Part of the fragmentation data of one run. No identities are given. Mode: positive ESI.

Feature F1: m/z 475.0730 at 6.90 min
114.090 21
229.038 13
229.051 89
231.065 17
265.108 21
268.717 18
269.045 54
270.041 17
280.242 13
323.230 16
359.011 22
359.022 14
417.056 100
418.059 16

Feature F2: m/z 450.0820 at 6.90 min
100.112 13
135.123 14
149.024 96
189.070 14
207.060 34
207.072 37
208.070 23
209.075 15
297.033 33
304.202 14
352.998 100
404.212 15
411.035 15
441.230 17

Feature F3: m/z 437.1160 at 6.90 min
137.136 65
145.105 86
149.135 52
155.032 65
159.119 100
173.134 57
207.067 61
213.069 83
227.192 89
306.188 53
365.284 77
393.319 61
419.327 83
420.354 57

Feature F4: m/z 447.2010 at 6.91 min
149.026 82
189.057 7
207.065 100
207.076 33
236.150 4
241.174 5
265.109 34
268.721 6
297.038 21
297.051 8
355.078 26
355.093 12
413.123 11
418.936 5

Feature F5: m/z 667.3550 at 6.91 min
131.050 15
187.108 12
216.131 9
216.142 25
243.171 34
243.180 10
244.128 12
244.139 19
265.152 36
389.264 11
424.246 100
425.249 17
443.685 12
616.874 12

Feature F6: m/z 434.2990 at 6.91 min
112.108 30
112.116 92
133.103 22
149.137 29
152.071 50
159.121 31
175.151 19
189.165 39
235.171 61
236.179 20
245.214 29
334.269 100
334.282 64
335.280 31

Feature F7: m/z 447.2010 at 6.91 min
149.024 63
189.055 9
189.065 5
207.068 100
245.116 7
247.099 7
265.101 5
265.116 27
291.167 4
297.036 7
297.048 15
355.083 22
355.110 5
413.129 13

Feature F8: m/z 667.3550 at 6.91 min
99.049 17
226.138 13
248.141 13
265.114 14
265.151 13
265.159 34
300.119 16
334.206 18
424.237 100
424.256 47
425.257 35
430.197 13
480.756 34
579.314 13

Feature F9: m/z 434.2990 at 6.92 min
112.111 61
119.086 66
133.104 47
152.040 57
152.075 45
176.118 50
199.153 43
235.165 75
278.061 48
290.175 55
334.268 100
334.281 64
345.215 44
375.231 65

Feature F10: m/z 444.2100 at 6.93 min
99.042 65
147.083 59
149.060 65
207.067 91
219.101 54
284.005 71
284.207 94
330.224 100
359.234 56
370.238 79
373.206 62
376.229 54
385.173 76
426.194 62

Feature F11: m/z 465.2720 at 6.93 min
175.114 9
224.121 12
232.143 8
306.202 10
345.245 10
363.250 16
366.228 11
394.188 11
405.271 11
406.262 100
407.253 9
407.267 28
447.291 40
448.302 10

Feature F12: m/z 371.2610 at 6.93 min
142.123 33
142.164 32
162.139 37
178.094 30
180.142 75
207.067 37
209.166 37
211.182 100
229.200 33
253.192 66
290.203 41
290.217 58
295.173 30
330.145 31

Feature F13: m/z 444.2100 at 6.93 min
99.045 100
135.072 33
155.993 40
203.149 39
207.068 45
214.127 39
250.183 41
258.015 80
387.204 35
388.308 46
401.243 37
427.263 38
427.301 33
444.212 97

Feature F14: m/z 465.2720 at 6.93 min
136.084 7
202.073 8
249.175 10
264.204 11
293.183 7
345.250 9
351.073 10
362.269 8
363.261 11
405.266 15
405.282 11
406.257 100
407.268 9
447.300 25

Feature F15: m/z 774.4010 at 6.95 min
116.072 30
222.190 30
247.108 38
395.235 24
410.174 100
410.189 38
411.181 47
525.222 26
525.243 49
526.244 28
599.148 25
756.290 26
756.431 30
774.400 93

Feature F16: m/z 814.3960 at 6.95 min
118.089 2
183.120 2
253.195 2
259.146 2
279.135 2
381.149 2
506.278 4
705.270 2
717.340 3
767.119 2
796.933 3
797.277 3
798.407 4
814.398 100

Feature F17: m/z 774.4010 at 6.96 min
151.112 23
207.058 25
337.156 27
343.894 40
410.170 100
442.135 30
525.254 29
551.259 28
608.245 42
647.300 26
728.400 26
736.316 24
752.519 22
769.741 28

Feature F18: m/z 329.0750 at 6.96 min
84.081 100
84.089 16
85.088 4
109.099 3
130.085 23
130.095 4
238.259 4

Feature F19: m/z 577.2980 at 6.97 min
207.068 70
263.127 57
354.199 71
357.197 49
516.261 39
531.373 54
532.213 52
548.287 70
548.308 48
559.385 41
559.894 56
560.264 55
560.355 55
568.313 100

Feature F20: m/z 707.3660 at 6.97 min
234.159 19
268.150 7
376.166 12
434.220 8
449.232 9
453.110 10
466.761 10
507.327 16
609.261 7
649.311 9
671.355 7
687.188 9
690.362 11
707.369 100

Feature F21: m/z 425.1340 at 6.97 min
138.102 42
203.112 24
219.096 42
230.118 43
247.055 100
247.071 34
261.183 32
295.156 29
299.156 25
305.692 29
314.287 23
337.167 23
367.116 56
408.226 25

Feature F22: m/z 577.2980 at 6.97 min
123.085 60
308.121 66
351.219 68
367.194 73
371.677 53
378.152 88
378.258 100
401.915 62
408.198 58
429.242 81
469.298 71
477.202 59
548.814 63
568.313 93

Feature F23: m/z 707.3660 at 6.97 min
251.117 70
290.172 82
313.219 60
333.263 60
356.005 72
370.293 68
494.181 75
576.246 98
599.378 68
646.235 82
648.276 74
672.377 63
687.660 100
690.335 72

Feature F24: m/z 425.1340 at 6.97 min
98.098 44
149.026 48
151.090 44
187.115 75
208.179 64
219.098 45
219.111 43
247.052 69
247.064 100
284.125 51
298.273 54
367.127 77
382.184 45
384.186 46

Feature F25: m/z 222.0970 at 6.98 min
96.978 7
123.048 6
139.025 10
140.967 16
157.102 9
159.059 6
191.073 17
192.082 8
205.097 8
206.093 8
206.102 19
207.108 100
207.139 6
208.106 12

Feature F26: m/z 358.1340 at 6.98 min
136.024 6
179.034 100
180.038 13
187.076 6
233.076 3
256.232 7
280.098 6
295.216 3
296.164 3
312.157 7
317.182 7
340.234 5

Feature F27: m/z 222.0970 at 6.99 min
116.067 30
118.074 31
142.082 31
144.084 31
149.100 28
167.084 39
172.127 25
191.068 33
203.023 26
206.103 53
207.102 76
207.112 100
208.113 61
220.115 32

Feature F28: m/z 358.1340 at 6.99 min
95.065 5
155.010 6
159.046 12
179.033 100
179.048 13
180.033 6
187.081 17
213.098 6
233.095 5
256.228 12
256.245 10
268.096 7
296.164 7
317.183 5

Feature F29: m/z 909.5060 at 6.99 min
207.119 2
329.205 2
522.207 3
608.231 2
681.217 3
700.565 2
744.161 3
826.232 3
837.174 2
848.429 4
853.877 4
856.119 2
893.529 5
909.501 100

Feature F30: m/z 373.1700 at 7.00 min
137.055 46
142.137 63
149.021 81
163.094 50
165.056 60
207.100 49
217.122 71
218.121 56
234.126 47
256.038 100
256.279 83
258.143 73
309.180 50
317.220 51

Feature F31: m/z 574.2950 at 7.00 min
147.108 35
225.196 29
309.198 40
367.180 40
367.788 38
379.224 30
516.502 50
521.754 89
529.310 40
530.807 35
540.311 31
545.287 94
545.305 40
565.320 100

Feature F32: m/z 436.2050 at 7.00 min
156.070 53
165.097 45
180.099 50
215.076 47
215.105 45
267.115 88
277.216 44
320.189 48
327.202 47
336.179 43
364.218 43
392.214 50
408.710 100
419.287 50

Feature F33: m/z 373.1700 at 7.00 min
86.101 54
98.062 42
151.065 48
222.130 52
232.174 37
240.078 39
274.217 51
292.224 100
313.191 55
321.203 49
329.209 97
333.172 80
338.188 85
351.243 43

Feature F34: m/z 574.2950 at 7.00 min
163.109 39
352.180 37
378.319 43
409.254 46
410.253 56
469.335 84
474.230 46
482.896 44
516.259 38
527.323 49
545.292 94
557.253 44
565.294 53
565.820 100

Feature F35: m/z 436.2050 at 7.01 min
116.082 100
133.099 49
147.073 67
192.098 50
213.209 56
223.149 81
245.151 49
267.129 73
273.191 51
305.146 58
321.132 52
325.257 73
418.334 53
433.216 50

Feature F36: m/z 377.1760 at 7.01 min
125.105 8
135.081 8
274.087 8
290.118 8
295.243 13
316.189 11
317.175 100
318.173 9
318.196 17
319.157 9
334.202 23
336.162 10
337.163 8
365.214 13

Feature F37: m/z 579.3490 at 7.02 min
138.138 33
140.077 33
167.076 45
182.048 100
264.140 40
297.055 34
341.137 31
404.299 38
433.293 34
513.075 48
519.334 51
548.810 33
561.176 36
572.279 35

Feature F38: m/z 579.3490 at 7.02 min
86.062 58
179.085 66
257.145 77
265.227 66
287.024 64
373.170 61
382.142 59
427.203 84
457.236 81
467.282 100
477.310 69
503.256 87
509.211 64
562.258 77

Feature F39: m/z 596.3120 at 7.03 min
136.073 48
146.061 74
392.701 46
395.250 49
417.717 100
437.669 54
473.228 82
497.293 81
529.773 47
532.966 49
566.928 51
568.328 51
579.246 49
587.814 87

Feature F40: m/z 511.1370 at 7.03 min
135.076 80
149.023 53
161.134 66
231.131 58
237.125 73
241.208 52
259.190 87
274.161 62
301.268 100
348.259 52
444.302 76
470.146 65
471.201 54
483.310 73

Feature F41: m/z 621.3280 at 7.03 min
207.057 25
207.070 55
215.125 25
242.138 43
265.107 29
372.014 23
394.234 43
413.120 100
535.043 38
562.261 24
581.260 30
587.188 21
591.770 25
613.891 28

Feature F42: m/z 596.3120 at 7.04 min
136.075 53
177.105 52
223.102 58
267.113 58
303.211 49
329.192 75
351.098 100
396.145 52
414.179 78
556.301 78
558.302 86
567.295 70
578.307 49
588.271 52

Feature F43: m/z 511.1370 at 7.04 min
104.111 53
207.069 65
213.116 100
220.194 44
229.047 49
288.174 46
299.135 45
304.757 45
333.071 54
352.144 68
363.142 82
422.334 50
451.220 49
470.271 49

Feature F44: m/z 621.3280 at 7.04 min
207.057 15
207.066 26
229.078 12
265.108 31
265.116 20
355.078 10
385.278 16
410.309 13
413.127 100
413.139 30
493.657 18
576.782 14
585.414 14
592.342 11

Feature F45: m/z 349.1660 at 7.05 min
72.084 100
103.057 50
106.065 24
120.078 94
120.087 88
146.058 25
147.119 24
149.022 28
198.098 33
205.186 45
276.160 24
290.163 29
303.195 25
304.175 27

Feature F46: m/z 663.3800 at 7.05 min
79.059 15
213.122 5
214.115 8
224.204 15
231.135 36
248.135 7
252.192 7
265.155 39
363.265 7
366.206 9
412.207 100
413.210 26
522.343 6
589.085 6

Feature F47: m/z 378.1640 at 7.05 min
107.048 11
135.081 100
136.082 11
161.096 9
189.092 76
190.087 5
190.097 10
217.089 9
232.094 6
296.008 6
297.148 5
314.171 6
317.247 6
337.195 5

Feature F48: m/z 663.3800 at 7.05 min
146.066 9
224.204 6
231.128 6
248.131 10
252.195 5
265.148 12
265.160 18
265.173 6
394.200 9
412.207 100
413.207 8
464.325 5
470.224 5
544.338 8

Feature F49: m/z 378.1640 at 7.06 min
107.049 12
107.090 7
133.071 9
135.081 95
147.082 9
161.056 8
172.123 7
174.070 7
189.093 100
208.080 10
232.217 13
235.096 11
235.169 13
236.104 8

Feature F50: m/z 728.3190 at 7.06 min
146.062 11
190.127 9
233.128 12
243.113 21
261.128 12
363.171 32
366.167 100
367.166 8
367.180 11
460.223 12
483.221 15
511.220 12
623.293 10
728.326 50

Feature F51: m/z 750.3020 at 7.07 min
222.146 1
355.155 1
356.186 1
423.294 1
446.280 1
446.293 1
617.281 1
663.301 1
673.157 1
717.345 1
717.407 1
732.288 1
732.313 1
750.312 100

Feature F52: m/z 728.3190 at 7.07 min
146.057 10
233.136 10
243.115 20
259.109 9
261.116 7
261.126 25
348.153 12
363.162 16
363.177 29
366.165 100
367.172 22
454.207 9
460.228 8
511.219 9

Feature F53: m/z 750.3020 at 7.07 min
184.076 1
247.113 1
279.140 1
345.119 1
425.223 1
460.202 1
602.179 1
602.197 1
640.704 1
688.308 2
732.305 3
741.053 1
741.856 1
750.311 100

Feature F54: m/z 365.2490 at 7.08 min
121.107 7
126.053 17
163.154 7
193.082 11
217.127 7
240.236 100
241.241 17
262.214 21
262.223 17
264.231 9
272.903 7
307.268 34
307.284 77
308.273 28

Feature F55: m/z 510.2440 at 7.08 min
207.063 8
207.077 8
245.208 9
246.136 5
265.108 100
407.096 8
417.204 6
417.216 10
417.704 5
481.089 57
482.100 5
490.229 52
490.734 36
491.234 10

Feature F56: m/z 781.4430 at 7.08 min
266.154 2
367.167 2
388.667 3
411.227 7
435.708 4
437.211 2
538.273 3
556.272 4
613.337 2
635.328 2
741.026 2
751.846 2
763.195 2
781.452 100

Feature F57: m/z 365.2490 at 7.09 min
126.050 24
126.058 24
161.092 6
203.107 8
233.138 8
240.232 95
241.232 10
262.211 21
262.222 23
291.252 8
307.274 100
308.278 30
321.223 11
347.194 9

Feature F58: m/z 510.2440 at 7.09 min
149.027 6
207.063 5
243.214 6
261.029 13
265.105 44
267.212 6
335.028 6
407.087 12
417.209 8
481.088 100
482.086 14
490.229 40
490.738 43
491.225 7

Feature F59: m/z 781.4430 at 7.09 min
279.008 65
295.180 69
393.198 60
411.242 62
412.234 60
422.355 100
440.363 71
473.142 72
519.281 92
556.275 99
684.292 77
727.243 67
761.266 81
763.449 58

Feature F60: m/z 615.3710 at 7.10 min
119.087 13
163.150 29
177.165 16
189.166 22
217.193 15
255.218 13
303.159 13
403.341 49
421.346 100
422.347 33
422.367 14
439.360 24
597.384 31
598.373 23

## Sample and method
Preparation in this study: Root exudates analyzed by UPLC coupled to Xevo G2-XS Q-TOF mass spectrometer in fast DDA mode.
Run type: pooled QC
Study: CoverCrop RootExudates LCMS/MS DDA
